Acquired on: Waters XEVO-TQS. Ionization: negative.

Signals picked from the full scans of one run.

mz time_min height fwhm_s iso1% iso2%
254.606 7.97 4.8e6 16 - -
314.526 7.97 4.0e6 21 - -
292.312 7.97 3.3e6 37 - -
158.960 7.97 3.3e6 8 - -
297.114 7.97 2.8e6 40 - -
314.975 7.97 2.7e6 18 - -
466.817 7.97 2.6e6 21 - -
115.360 8.01 1.4e7 13 - -
217.347 8.01 5.0e6 18 - -
314.654 8.01 4.5e6 21 - -
174.389 8.01 3.3e6 16 - -
238.921 8.01 2.5e6 11 - -
159.088 8.01 2.2e6 13 - -
294.425 8.06 3.6e6 47 - -
294.489 8.06 2.7e6 42 - -
207.424 8.06 2.5e6 53 - -
179.190 8.06 2.2e6 42 - -
211.009 8.10 3.0e6 40 - -
292.441 8.10 2.7e6 47 - -
324.513 8.10 2.0e6 47 - -
123.363 8.10 1.9e6 29 - -
292.569 8.14 2.4e6 66 - -
207.744 8.19 3.4e6 13 - -
312.414 8.19 2.3e6 21 - -
199.037 8.23 5.2e6 18 - -
198.909 8.23 4.9e6 21 - -
198.973 8.23 4.9e6 21 - -
198.653 8.23 4.4e6 16 - -
198.845 8.23 4.1e6 24 - -
210.689 8.23 3.8e6 16 - -
292.633 8.23 2.2e6 26 - -
132.390 8.23 1.7e6 34 - -
303.836 8.23 1.5e6 13 - -
164.914 8.28 3.9e6 53 - -
325.537 8.28 2.2e6 32 - -
312.158 8.28 2.0e6 18 - -
305.692 8.28 2.0e6 24 - -
140.585 8.28 1.9e6 40 - -
255.630 8.28 1.6e6 16 - -
312.734 8.28 1.3e6 50 - -
191.354 8.32 1.2e7 13 - -
190.458 8.32 1.2e7 13 - -
191.418 8.32 8.0e6 11 - -
190.394 8.32 7.1e6 16 - -
294.873 8.32 4.1e6 34 - -
191.482 8.32 4.0e6 8 - -
294.937 8.32 3.1e6 26 - -
294.809 8.32 2.9e6 26 - -
111.006 8.32 1.8e6 16 - -
132.710 8.36 1.3e7 24 - -
132.838 8.36 1.1e7 34 - -
133.094 8.36 1.1e7 34 - -
133.223 8.36 9.9e6 32 - -
132.646 8.36 9.1e6 32 - -
165.042 8.36 3.2e6 13 - -
295.001 8.36 2.9e6 21 - -
111.198 8.36 1.9e6 11 - -
191.546 8.36 1.9e6 16 - -
191.931 8.36 1.8e6 13 - -
110.814 8.36 1.6e6 13 - -
133.158 8.41 1.0e7 37 - -
296.794 8.41 3.3e6 74 - -
297.242 8.41 2.7e6 16 - -
164.529 8.41 2.1e6 47 - -
128.165 8.41 1.9e6 26 - -
312.222 8.41 1.7e6 24 - -
312.798 8.41 1.4e6 21 - -
149.228 8.45 3.7e6 11 - -
296.730 8.45 3.4e6 74 - -
296.666 8.45 3.1e6 69 - -
296.602 8.45 3.1e6 61 - -
296.538 8.45 2.6e6 79 - -
297.178 8.45 2.6e6 21 - -
303.964 8.45 2.4e6 45 - -
133.415 8.45 1.5e6 21 - -
164.978 8.49 3.3e6 58 - -
164.658 8.49 2.5e6 58 - -
207.936 8.49 2.1e6 32 - -
200.829 8.49 2.1e6 24 - -
450.366 8.49 1.7e6 32 - -
117.345 8.49 1.3e6 21 - -
115.360 8.54 1.6e6 29 - -
128.101 8.54 1.3e6 34 - -
200.958 8.58 2.2e6 45 - -
292.697 8.58 2.0e6 53 - -
236.809 8.58 1.8e6 24 - -
194.363 8.58 1.6e6 26 - -
118.625 8.58 1.6e6 61 - -
216.386 8.58 1.1e6 21 - -
165.106 8.63 3.2e6 29 - -
154.670 8.63 2.2e6 47 - -
303.451 8.63 1.7e6 24 - -
301.531 8.63 1.4e6 16 - -
175.221 8.63 1.2e6 18 - -
164.786 8.67 3.8e6 24 - -
165.170 8.67 2.9e6 61 - -
164.722 8.67 2.7e6 61 - -
212.353 8.67 2.0e6 47 - -
196.796 8.67 1.5e6 26 - -
207.872 8.67 1.3e6 37 - -
197.052 8.71 3.0e6 16 - -
208.000 8.71 2.4e6 47 - -
135.015 8.71 1.4e6 29 - -
305.948 8.71 1.2e6 29 - -
164.850 8.76 2.9e6 58 - -
303.516 8.76 1.8e6 29 - -
173.108 8.80 3.1e6 40 - -
303.644 8.80 2.6e6 21 - -
164.593 8.80 2.2e6 58 - -
164.465 8.80 2.1e6 29 - -
252.941 8.80 1.6e6 26 - -
312.926 8.80 1.2e6 13 - -
95.256 8.85 4.1e6 92 - -
172.788 8.85 3.5e6 47 - -
165.234 8.85 3.1e6 32 - -
175.093 8.85 2.2e6 21 - -
155.054 8.85 2.1e6 74 - -
155.118 8.85 1.9e6 74 - -
292.953 8.85 1.5e6 21 - -
292.633 8.85 1.4e6 24 - -
201.022 8.85 1.2e6 16 - -
196.924 8.85 1.1e6 16 - -
311.710 8.85 1.0e6 11 - -
233.160 8.89 1.9e6 18 - -
173.300 8.89 1.8e6 74 - -
172.404 8.89 1.8e6 53 - -
174.901 8.89 1.7e6 29 - -
136.872 8.89 1.7e6 50 - -
232.967 8.89 1.4e6 45 - -
172.724 8.93 3.9e6 24 - -
172.596 8.93 3.8e6 26 - -
172.980 8.93 3.3e6 84 - -
95.320 8.93 2.8e6 61 - -
173.364 8.93 1.3e6 24 - -
195.324 8.93 1.1e6 13 - -
294.937 8.98 1.9e6 61 - -
232.839 8.98 1.6e6 42 - -
215.170 8.98 1.5e6 55 - -
120.802 8.98 1.3e6 24 - -
94.616 9.02 5.1e6 119 - -
172.660 9.02 3.8e6 32 - -
173.172 9.02 2.9e6 37 - -
232.583 9.02 2.4e6 47 - -
154.926 9.02 2.3e6 74 - -
312.542 9.02 2.2e6 61 - -
207.680 9.02 1.7e6 40 - -
265.297 9.02 1.6e6 50 - -
208.064 9.02 1.1e6 24 - -
301.851 9.02 1.1e6 18 - -
94.552 9.07 6.4e6 84 - -
172.916 9.07 3.6e6 37 - -
94.424 9.07 3.2e6 111 - -
172.468 9.07 2.4e6 32 - -
154.862 9.07 2.2e6 58 - -
173.236 9.07 2.0e6 53 - -
293.081 9.07 1.7e6 55 - -
154.734 9.11 2.4e6 84 - -
154.990 9.11 2.4e6 53 - -
303.772 9.11 1.8e6 34 - -
232.775 9.11 1.3e6 45 - -
95.064 9.15 7.1e6 111 - -
95.128 9.15 6.6e6 105 - -
95.192 9.15 5.9e6 61 - -
173.044 9.15 3.2e6 42 - -
172.532 9.15 3.1e6 45 - -
196.796 9.20 1.4e6 34 - -
96.985 9.20 1.3e6 18 - -
294.361 9.20 1.1e6 32 - -
94.744 9.24 9.5e6 53 - -
94.808 9.24 6.5e6 95 - -
95.000 9.24 6.1e6 95 - -
94.872 9.24 5.9e6 124 - -
172.852 9.24 2.8e6 58 - -
292.889 9.24 1.9e6 16 - -
280.917 9.24 1.0e6 21 - -
94.488 9.29 5.0e6 37 - -
197.116 9.29 1.9e6 29 - -
216.386 9.29 1.5e6 18 - -
292.761 9.29 1.4e6 26 - -
294.681 9.29 1.2e6 40 - -
295.001 9.33 2.1e6 18 - -
214.402 9.33 1.5e6 13 - -
232.903 9.33 1.5e6 24 - -
194.427 9.33 1.4e6 13 - -
340.389 9.33 1.4e6 45 - -
119.073 9.37 2.5e6 224 - -
118.817 9.37 2.1e6 90 - -
125.540 9.37 1.4e6 21 - -
119.137 9.42 3.4e6 182 - -
119.201 9.42 2.2e6 134 - -
154.542 9.42 1.7e6 82 - -
297.562 9.42 1.1e6 18 - -
632.412 9.42 1.1e6 21 - -
77.137 9.46 1.6e6 40 - -
451.198 9.46 1.4e6 18 - -
77.009 9.50 2.9e6 13 - -
77.073 9.50 2.1e6 24 - -
118.753 9.50 2.0e6 119 - -
269.330 9.50 1.1e6 26 - -
94.680 9.55 6.3e6 71 - -
